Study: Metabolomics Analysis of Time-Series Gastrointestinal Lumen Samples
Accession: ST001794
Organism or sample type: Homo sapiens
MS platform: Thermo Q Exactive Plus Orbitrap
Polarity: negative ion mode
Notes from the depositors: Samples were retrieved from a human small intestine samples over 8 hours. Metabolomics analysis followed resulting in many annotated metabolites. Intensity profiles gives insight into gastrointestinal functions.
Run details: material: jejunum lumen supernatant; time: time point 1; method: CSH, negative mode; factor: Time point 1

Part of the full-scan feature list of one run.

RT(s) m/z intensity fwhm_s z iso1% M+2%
87 124.9666 2.3e5 11 - - -
87 213.1330 1.3e5 13 - - -
87 478.2920 8.2e4 2 - - -
88 395.2454 3.0e5 4 1 17 -
88 214.0644 9.9e4 5 - - -
89 213.0186 1.2e5 11 - - -
89 364.8877 9.5e4 6 - - -
89 215.0808 7.3e4 4 - - -
89 125.8982 1.0e5 2 - - -
89 138.0179 8.4e4 10 - - -
90 276.9417 1.3e5 2 - - -
90 496.8883 8.4e4 4 - - -
90 336.9084 1.3e5 2 - - -
91 212.1259 4.7e5 4 - - -
91 137.0257 2.8e5 3 - - -
91 374.8929 1.8e5 11 - - -
91 234.8706 9.1e4 7 - - -
92 214.0642 1.1e5 3 - - -
92 201.0240 8.8e4 15 - - -
92 172.9531 5.9e4 2 - - -
92 171.1011 3.1e5 4 - - -
92 459.2948 2.8e5 4 - - -
92 186.1121 9.4e4 1 - - -
93 212.0513 2.2e5 17 - - -
93 242.9843 9.8e4 4 - - -
93 215.0807 7.3e4 7 - - -
93 487.1804 1.0e5 3 - - -
93 157.0854 8.9e4 3 - - -
93 395.2184 3.6e5 3 1 29 -
93 409.2034 3.4e5 3 1 14 -
93 371.1742 1.1e5 2 - - -
93 460.2979 9.2e4 4 - - -
93 238.8690 8.8e4 2 - - -
95 214.0646 1.2e5 6 - - -
95 474.8519 1.2e5 4 - - -
95 478.2919 1.0e5 3 - - -
95 212.0990 2.0e5 6 - - -
96 439.2713 1.8e5 4 1 19 -
96 213.0190 1.2e5 5 - - -
96 568.3595 3.3e5 3 1 38 -
